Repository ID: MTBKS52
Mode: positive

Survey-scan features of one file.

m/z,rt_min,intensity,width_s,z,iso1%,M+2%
539.530,16.72,2.0e1,6,-,-,-
265.968,16.72,1.6e1,6,-,-,-
610.627,16.73,4.5e1,6,-,-,-
602.557,16.73,3.1e1,3,-,-,-
676.670,16.73,2.5e1,4,-,-,-
649.629,16.73,2.1e1,6,-,-,-
217.108,16.73,2.1e1,5,-,-,-
521.475,16.73,2.0e1,4,-,-,-
184.990,16.73,1.7e1,4,-,-,-
612.173,16.73,7.1e0,3,-,-,-
102.129,16.74,4.1e1,24,-,-,-
662.661,16.74,3.0e1,5,-,-,-
558.504,16.74,1.9e1,4,-,-,-
559.494,16.74,1.7e1,9,-,-,-
641.575,16.74,1.3e1,5,-,-,-
611.187,16.74,1.2e1,4,-,-,-
696.672,16.74,1.1e1,3,-,-,-
536.508,16.74,3.0e1,4,-,-,-
532.485,16.74,1.9e1,3,-,-,-
663.644,16.74,1.9e1,4,-,-,-
520.488,16.74,1.9e1,5,-,-,-
651.662,16.75,2.1e1,4,-,-,-
691.672,16.75,1.8e1,4,-,-,-
673.633,16.75,1.5e1,4,-,-,-
698.643,16.75,1.4e1,3,-,-,-
590.564,16.76,4.1e1,4,-,-,-
538.528,16.76,3.5e1,3,-,-,-
615.549,16.76,2.4e1,5,-,-,-
547.498,16.76,2.1e1,3,-,-,-
598.560,16.76,1.8e1,4,-,-,-
215.135,16.76,1.6e1,6,-,-,-
582.596,16.77,3.8e1,11,-,-,-
624.636,16.77,3.2e1,6,-,-,-
628.581,16.77,2.5e1,7,-,-,-
556.581,16.77,2.0e1,5,-,-,-
584.512,16.77,1.8e1,9,-,-,-
507.460,16.77,1.5e1,7,-,-,-
498.504,16.77,1.4e1,8,-,-,-
622.629,16.78,4.4e1,10,-,-,-
560.508,16.78,2.9e1,6,-,-,-
600.536,16.78,2.2e1,3,-,-,-
645.594,16.78,1.8e1,5,-,-,-
690.693,16.79,3.1e1,5,-,-,-
621.612,16.79,2.5e1,5,-,-,-
619.583,16.79,2.5e1,7,-,-,-
609.618,16.79,2.5e1,4,-,-,-
617.579,16.79,2.4e1,7,-,-,-
535.507,16.79,1.8e1,4,-,-,-
611.524,16.79,1.4e1,7,-,-,-
712.668,16.79,1.4e1,6,-,-,-
279.162,16.79,1.4e1,3,-,-,-
736.732,16.79,1.3e1,4,-,-,-
199.177,16.79,6.1e0,5,-,-,-
636.639,16.79,4.5e1,9,-,-,-
644.629,16.79,3.0e1,6,-,-,-
112.091,16.79,1.9e1,5,-,-,-
301.156,16.79,1.4e1,4,-,-,-
105.957,16.79,1.0e1,5,-,-,-
619.427,16.79,8.9e0,4,-,-,-
228.201,16.79,8.1e0,8,-,-,-
511.495,16.80,1.7e1,6,-,-,-
641.587,16.80,1.6e1,4,-,-,-
553.540,16.81,2.5e1,5,-,-,-
629.565,16.81,1.8e1,2,-,-,-
611.639,16.82,2.7e1,5,-,-,-
587.532,16.82,2.3e1,6,-,-,-
557.484,16.82,2.2e1,3,-,-,-
555.564,16.82,1.7e1,6,-,-,-
500.526,16.82,1.3e1,6,-,-,-
634.631,16.83,4.0e1,2,-,-,-
538.175,16.83,3.4e1,5,-,-,-
537.520,16.83,2.2e1,3,-,-,-
535.496,16.83,2.2e1,3,-,-,-
663.657,16.83,1.8e1,5,-,-,-
124.087,16.83,1.5e1,10,-,-,-
752.741,16.83,7.1e0,4,-,-,-
393.302,16.84,4.3e1,6,-,-,-
146.985,16.84,3.3e1,9,-,-,-
642.592,16.84,2.7e1,3,1,52,-
607.597,16.84,2.3e1,5,-,-,-
547.487,16.84,2.3e1,4,-,-,-
573.507,16.84,2.2e1,4,-,-,-
631.579,16.84,1.8e1,3,-,-,-
558.508,16.84,1.7e1,7,-,-,-
229.146,16.84,1.3e1,5,-,-,-
171.146,16.84,1.1e1,5,-,-,-
355.284,16.84,9.1e0,4,-,-,-
646.623,16.84,4.2e1,17,-,-,-
540.556,16.84,3.8e1,12,-,-,-
524.513,16.84,3.1e1,8,-,-,-
674.653,16.84,2.8e1,4,-,-,-
550.536,16.85,3.8e1,10,-,-,-
562.533,16.85,3.3e1,6,-,-,-
623.621,16.85,2.6e1,9,-,-,-
703.695,16.85,2.0e1,4,-,-,-
556.585,16.85,1.7e1,5,-,-,-
606.607,16.86,4.2e1,4,-,-,-
652.672,16.86,2.9e1,4,-,-,-
595.593,16.86,2.7e1,4,-,-,-
616.578,16.86,2.7e1,3,-,-,-
603.561,16.86,2.5e1,6,-,-,-
656.598,16.86,2.4e1,4,-,-,-
532.489,16.86,2.0e1,4,-,-,-
666.693,16.87,2.6e1,9,-,-,-
541.551,16.87,1.5e1,5,-,-,-
556.477,16.87,1.2e1,4,-,-,-
595.474,16.87,1.1e1,4,-,-,-
593.445,16.88,2.2e1,4,-,-,-
731.732,16.88,1.7e1,4,-,-,-
734.748,16.88,1.3e1,4,-,-,-
452.405,16.88,1.0e1,4,-,-,-
467.407,16.88,9.1e0,5,-,-,-
711.614,16.88,8.1e0,3,-,-,-
552.550,16.89,4.4e1,13,-,-,-
593.576,16.89,3.1e1,6,-,-,-
589.541,16.89,2.7e1,5,-,-,-
686.671,16.89,2.6e1,3,-,-,-
443.329,16.89,1.6e1,4,-,-,-
596.618,16.90,4.2e1,6,-,-,-
591.564,16.90,3.1e1,14,-,-,-
609.598,16.90,2.8e1,3,-,-,-
535.483,16.90,2.7e1,2,-,-,-
182.188,16.90,2.6e1,7,-,-,-
465.415,16.90,1.4e1,4,-,-,-
158.963,16.90,1.2e1,13,-,-,-
516.435,16.90,1.1e1,4,-,-,-
157.081,16.90,1.0e1,4,-,-,-
660.639,16.90,4.6e1,4,-,-,-
636.625,16.90,4.3e1,5,-,-,-
522.490,16.90,3.2e1,5,-,-,-
217.108,16.90,2.6e1,5,-,-,-
112.089,16.90,1.9e1,7,-,-,-
587.528,16.90,1.6e1,4,-,-,-
722.639,16.90,1.5e1,4,-,-,-
477.435,16.90,1.2e1,4,-,-,-
626.555,16.90,1.2e1,4,-,-,-
142.099,16.90,6.1e0,6,-,-,-
190.900,16.90,5.1e0,4,-,-,-
662.654,16.91,3.8e1,8,-,-,-
579.561,16.91,3.2e1,8,-,-,-
565.556,16.91,3.1e1,7,-,-,-
614.564,16.91,2.5e1,2,-,-,-
562.540,16.92,3.3e1,4,-,-,-
718.716,16.92,2.0e1,5,-,-,-
406.325,16.92,1.7e1,4,-,-,-
560.507,16.93,2.7e1,5,-,-,-
496.477,16.93,2.2e1,6,-,-,-
625.632,16.93,1.9e1,6,-,-,-
533.486,16.93,1.8e1,8,-,-,-
627.586,16.93,1.8e1,4,-,-,-
728.697,16.93,1.7e1,4,-,-,-
748.765,16.93,1.1e1,3,-,-,-
600.545,16.94,2.7e1,5,-,-,-
572.520,16.94,2.1e1,7,-,-,-
569.593,16.94,1.9e1,4,-,-,-
546.503,16.95,2.3e1,10,-,-,-
521.478,16.95,1.7e1,4,-,-,-
716.712,16.95,1.6e1,5,-,-,-
129.991,16.95,1.2e1,5,-,-,-
567.563,16.95,3.2e1,4,-,-,-
661.650,16.95,2.0e1,4,-,-,-
583.585,16.95,1.5e1,4,-,-,-
331.208,16.95,1.3e1,5,-,-,-
464.401,16.95,8.1e0,4,-,-,-
574.539,16.96,1.8e1,5,-,-,-
532.468,16.96,1.4e1,4,-,-,-
158.974,16.96,1.2e1,5,-,-,-
157.090,16.96,1.2e1,5,-,-,-
504.470,16.96,1.1e1,4,-,-,-
609.616,16.97,2.2e1,4,-,-,-
693.702,16.97,1.8e1,3,-,-,-
170.101,16.97,1.4e1,6,-,-,-
706.696,16.98,1.7e1,3,-,-,-
611.630,16.98,1.2e1,3,-,-,-
597.503,16.98,1.1e1,2,-,-,-
637.648,16.99,1.7e1,4,-,-,-
312.181,16.99,1.2e1,3,-,-,-
590.564,17.00,3.7e1,4,-,-,-
146.981,17.00,3.6e1,19,-,-,-
193.162,17.00,3.0e1,4,-,-,-
510.497,17.00,2.2e1,4,-,-,-
294.177,17.00,1.4e1,4,-,-,-
590.554,17.01,3.4e1,3,-,-,-
360.326,17.01,3.3e1,5,-,-,-
659.631,17.01,1.6e1,4,-,-,-
742.698,17.01,1.2e1,5,-,-,-
703.696,17.01,1.2e1,3,-,-,-
226.188,17.01,3.5e1,4,-,-,-
715.685,17.01,1.0e1,5,-,-,-
651.668,17.02,2.2e1,3,-,-,-
582.592,17.03,4.3e1,6,-,-,-
658.623,17.03,3.6e1,7,-,-,-
526.526,17.03,2.9e1,7,-,-,-
603.562,17.03,2.8e1,4,-,-,-
579.560,17.04,3.6e1,7,-,-,-
644.619,17.04,3.5e1,6,-,-,-
686.664,17.04,2.9e1,8,-,-,-
551.534,17.04,2.8e1,10,-,-,-
217.099,17.04,1.7e1,3,-,-,-
687.644,17.04,1.6e1,5,-,-,-
